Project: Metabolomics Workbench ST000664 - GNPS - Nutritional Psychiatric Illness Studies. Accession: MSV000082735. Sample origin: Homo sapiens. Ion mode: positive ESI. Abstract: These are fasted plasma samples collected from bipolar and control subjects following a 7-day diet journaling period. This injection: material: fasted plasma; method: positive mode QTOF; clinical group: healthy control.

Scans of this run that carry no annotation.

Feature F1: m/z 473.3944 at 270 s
59.0623,100%; 116.9687,8%; 195.0358,44%; 237.0822,14%; 279.0952,19%; 390.9595,3%; 413.0581,4%; 413.2683,4%; 456.1037,4%; 473.3937,85%

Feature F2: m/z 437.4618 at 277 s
83.0872,5%; 98.9752,2%; 100.1129,100%; 256.9678,2%; 375.2698,4%; 376.2951,5%; 377.2917,28%; 395.2930,4%; 419.3376,2%; 419.3855,2%; 420.3236,2%

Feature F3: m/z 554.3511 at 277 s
217.0174,100%; 281.0500,2%; 355.0709,2%; 360.3167,5%; 371.0988,4%; 554.3484,24%

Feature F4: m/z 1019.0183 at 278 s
343.3452,5%; 344.3488,100%; 681.6815,93%; 1019.0078,16%

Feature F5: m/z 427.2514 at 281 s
164.9851,10%; 179.0009,18%; 180.9800,4%; 192.9790,1%; 194.9956,6%; 196.9749,1%; 197.0105,1%; 210.9916,1%; 247.0633,8%; 261.0793,3%; 263.0585,2%; 265.0745,1%; 277.0750,1%; 279.0908,1%; 329.1419,2%; 427.2504,100%

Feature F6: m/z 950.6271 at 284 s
203.1066,1%; 221.1155,1%; 259.1689,14%; 415.1756,1%; 471.2312,1%; 515.1919,1%; 525.2894,1%; 527.3004,1%; 543.2957,4%; 545.3071,1%; 583.3718,1%; 599.3524,4%; 639.4338,1%; 655.4191,1%; 691.3436,6%; 709.3566,15%; 747.4101,6%; 765.4188,15%; 785.4677,1%; 803.4689,8%; 821.4813,13%; 841.5206,2%; 859.5296,5%; 877.5377,3%; 877.5793,1%; 897.5873,2%; 915.5948,4%; 933.6018,1%; 947.5685,1%; 950.6289,100%

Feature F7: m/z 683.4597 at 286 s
59.0632,7%; 223.0546,2%; 271.2057,4%; 272.2104,3%; 279.1183,4%; 280.1158,3%; 336.1824,3%; 454.1309,5%; 455.1375,4%; 500.4396,6%; 509.1891,5%; 510.1871,14%; 511.1897,17%; 565.2525,4%; 566.2484,11%; 567.2548,15%; 567.2834,3%; 621.3129,3%; 621.4380,2%; 622.3130,39%; 623.3161,100%; 624.3124,2%; 624.4276,10%; 643.3052,3%; 683.4574,47%

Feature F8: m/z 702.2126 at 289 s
207.0309,3%; 223.0652,6%; 267.0005,7%; 281.0501,11%; 285.0063,2%; 297.0810,7%; 315.0940,4%; 341.0178,17%; 355.0683,45%; 371.0998,39%; 429.0838,22%; 445.1180,29%; 519.1224,2%; 643.2880,100%; 644.2890,83%; 667.1617,4%; 667.1827,5%; 685.1823,2%; 702.2094,71%

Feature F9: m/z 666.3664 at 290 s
335.1763,2%; 433.1527,3%; 453.1187,3%; 509.1818,13%; 565.2467,9%; 621.3062,98%; 666.3641,100%

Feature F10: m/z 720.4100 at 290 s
83.0884,1%; 100.1135,10%; 184.0730,3%; 185.0761,1%; 509.1934,1%; 621.3049,8%; 720.4111,100%

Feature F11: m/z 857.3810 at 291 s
116.9690,3%; 195.0355,18%; 237.0808,100%; 857.3795,42%

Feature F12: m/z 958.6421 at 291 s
335.1747,2%; 509.1823,9%; 565.2442,10%; 621.3063,100%; 958.6378,46%

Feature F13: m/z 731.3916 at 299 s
111.0922,63%; 184.0734,14%; 259.0616,2%; 463.3240,1%; 607.7107,2%; 643.2970,2%; 673.5103,3%; 731.3936,100%

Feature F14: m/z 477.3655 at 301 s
59.0624,66%; 195.0374,4%; 203.0919,2%; 417.0645,1%; 417.2947,2%; 445.3568,2%; 460.2891,4%; 477.3692,100%

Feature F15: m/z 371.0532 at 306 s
59.0630,36%; 59.0704,6%; 116.9668,31%; 129.0496,2%; 134.9794,7%; 146.8766,12%; 159.0094,11%; 161.0266,7%; 195.0361,100%; 232.9801,13%; 250.9912,3%; 267.0009,16%; 268.2630,40%; 268.9497,22%; 268.9641,3%; 310.3004,3%; 329.0069,38%; 371.0536,73%

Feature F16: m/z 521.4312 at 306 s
59.0625,23%; 195.0355,5%; 259.0586,3%; 521.4267,100%

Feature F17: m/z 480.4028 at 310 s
139.0750,6%; 174.1495,4%; 193.0847,3%; 281.0500,2%; 289.2875,6%; 307.2995,9%; 403.3542,3%; 417.3688,5%; 427.3563,7%; 445.3660,100%; 463.3750,15%; 480.4008,78%

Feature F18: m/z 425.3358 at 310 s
59.0624,40%; 60.0670,4%; 88.0736,1%; 149.0233,4%; 195.0320,4%; 238.9925,1%; 240.1525,1%; 284.2971,15%; 366.3687,17%; 367.3708,7%; 425.3405,100%

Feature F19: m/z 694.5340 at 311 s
119.0867,2%; 184.0726,5%; 407.2481,3%; 458.4081,4%; 474.4673,5%; 492.4639,3%; 492.4835,2%; 577.6716,2%; 579.5315,100%; 664.9828,5%; 677.4330,8%; 677.4503,8%

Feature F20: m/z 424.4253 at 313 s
59.0628,86%; 133.0857,3%; 149.0219,4%; 230.2442,2%; 239.1473,12%; 366.3746,4%; 407.3314,10%; 407.3896,2%; 424.4274,100%

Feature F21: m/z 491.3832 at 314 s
59.0626,64%; 117.0316,2%; 195.0341,2%; 357.2913,3%; 430.9925,2%; 456.3593,37%; 491.3864,100%

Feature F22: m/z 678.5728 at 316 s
86.0963,3%; 125.0022,3%; 184.0730,100%; 185.0759,48%; 186.0778,40%; 187.0791,8%; 660.5400,5%; 676.3802,5%

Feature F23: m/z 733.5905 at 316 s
184.0729,32%; 675.5378,100%; 733.5814,15%

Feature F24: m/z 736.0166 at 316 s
104.1060,3%; 184.0647,6%; 184.0762,19%; 185.0805,10%; 514.4624,16%; 591.4443,41%; 638.4587,22%; 639.4518,7%; 676.4885,4%; 677.5251,45%; 677.5630,52%; 697.5237,64%; 698.5196,27%; 705.5026,4%; 705.9983,15%; 715.4238,14%; 736.0086,100%

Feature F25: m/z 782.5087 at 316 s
184.0723,23%; 514.4511,9%; 514.4807,3%; 591.4333,2%; 617.4018,6%; 638.4211,2%; 638.4472,26%; 697.5243,85%; 720.5249,5%; 723.4935,8%; 764.5327,4%; 782.5082,100%

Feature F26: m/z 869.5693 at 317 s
184.0740,22%; 675.5411,100%; 697.5286,3%; 869.5703,15%

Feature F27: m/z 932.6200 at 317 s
259.1711,90%; 597.3055,9%; 637.3853,5%; 639.4286,16%; 737.5041,5%; 738.5546,9%; 785.4344,3%; 803.4444,5%; 803.4785,10%; 841.4704,4%; 841.5117,16%; 859.5182,23%; 859.5477,15%; 872.4766,7%; 897.5778,48%; 915.5988,100%; 932.6132,72%

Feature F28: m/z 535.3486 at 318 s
59.0630,9%; 195.0365,2%; 310.3101,66%; 363.1799,2%; 477.2951,100%; 535.3485,24%

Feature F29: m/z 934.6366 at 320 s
415.1739,7%; 471.2357,9%; 527.2988,16%; 563.2267,4%; 581.2352,9%; 583.3599,4%; 619.2871,5%; 637.2986,13%; 639.4218,4%; 675.3509,8%; 693.3602,19%; 731.4120,13%; 749.4232,29%; 787.4774,3%; 805.4850,10%; 843.5383,2%; 861.5482,3%; 899.5988,2%; 917.6129,1%; 931.6320,1%; 934.6368,100%

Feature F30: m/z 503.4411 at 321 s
59.0623,100%; 101.0604,7%; 163.0704,3%; 309.1339,8%; 429.3715,50%

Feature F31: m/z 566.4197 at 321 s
59.0626,2%; 104.1103,2%; 116.9688,3%; 133.0663,2%; 195.0371,11%; 196.0393,10%; 203.1403,4%; 204.1439,5%; 217.1520,1%; 252.9529,2%; 278.2468,2%; 279.1339,1%; 312.0024,2%; 329.0032,3%; 330.0142,3%; 354.0450,2%; 370.2560,2%; 371.0533,26%; 371.0793,1%; 372.0549,44%; 394.3998,5%; 414.2723,1%; 425.3964,33%; 431.2225,2%; 434.3788,2%; 445.3588,5%; 505.3725,9%; 548.3856,1%; 548.4120,13%; 549.3163,2%; 549.3875,1%; 549.4197,9%; 566.4130,100%

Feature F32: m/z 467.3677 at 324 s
59.0618,1%; 162.9486,1%; 195.0365,2%; 232.9797,2%; 262.2500,1%; 262.2653,1%; 273.0102,1%; 312.9496,2%; 330.9636,1%; 356.9733,2%; 370.2487,1%; 381.2979,19%; 418.2032,1%; 419.2363,1%; 435.3457,10%; 437.7305,1%; 449.2479,1%; 467.3704,100%

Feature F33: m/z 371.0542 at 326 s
59.0628,14%; 67.0554,2%; 114.9471,3%; 116.9679,46%; 118.9181,11%; 129.0505,5%; 134.9771,3%; 136.9292,5%; 159.0173,4%; 162.9470,36%; 177.1435,3%; 180.9535,5%; 182.8436,2%; 184.0702,8%; 184.8635,3%; 195.0358,96%; 222.0153,5%; 232.9832,4%; 233.0044,3%; 238.8956,4%; 240.0302,3%; 243.1298,3%; 252.9505,2%; 262.2516,10%; 263.2645,16%; 268.2704,4%; 268.9538,16%; 310.9770,2%; 310.9956,13%; 329.0085,19%; 353.0429,13%; 355.7494,2%; 361.7504,33%; 362.2544,6%; 371.0544,100%

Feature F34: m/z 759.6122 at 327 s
184.0732,32%; 701.5555,100%

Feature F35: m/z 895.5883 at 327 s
184.0723,18%; 701.5567,100%; 895.5836,17%

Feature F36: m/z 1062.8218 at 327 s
184.0750,11%; 664.4494,24%; 697.5246,5%; 699.5146,6%; 701.5538,52%; 701.5859,11%; 723.5375,100%; 723.5764,6%; 724.5488,15%; 1062.8311,35%

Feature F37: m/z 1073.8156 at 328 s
540.4692,4%; 583.2516,5%; 584.2432,3%; 664.4526,5%; 664.4843,22%; 723.5344,100%; 723.5790,8%; 724.5448,25%; 739.5282,4%; 1073.8236,43%

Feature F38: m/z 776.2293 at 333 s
147.0636,1%; 149.0455,2%; 167.0531,1%; 184.0729,14%; 185.0741,1%; 207.0284,1%; 221.0867,2%; 223.0631,6%; 266.9981,6%; 281.0499,16%; 297.0848,7%; 299.0594,2%; 313.1436,1%; 324.9908,1%; 341.0164,16%; 355.0693,43%; 359.0253,2%; 371.1002,40%; 389.1168,3%; 415.0342,3%; 429.0879,20%; 429.3754,1%; 445.1202,22%; 503.1076,13%; 519.1375,4%; 537.1511,1%; 593.4436,1%; 593.4652,1%; 666.4663,1%; 717.4458,4%; 723.5363,4%; 724.5537,1%; 725.1889,2%; 741.1944,16%; 776.2295,100%

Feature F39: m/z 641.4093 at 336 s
116.9681,7%; 195.0356,100%; 253.0858,6%; 371.0535,25%; 389.0632,13%; 565.0833,13%

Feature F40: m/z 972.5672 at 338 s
184.0719,10%; 778.5322,100%; 804.5394,5%; 912.4642,3%; 972.5639,30%
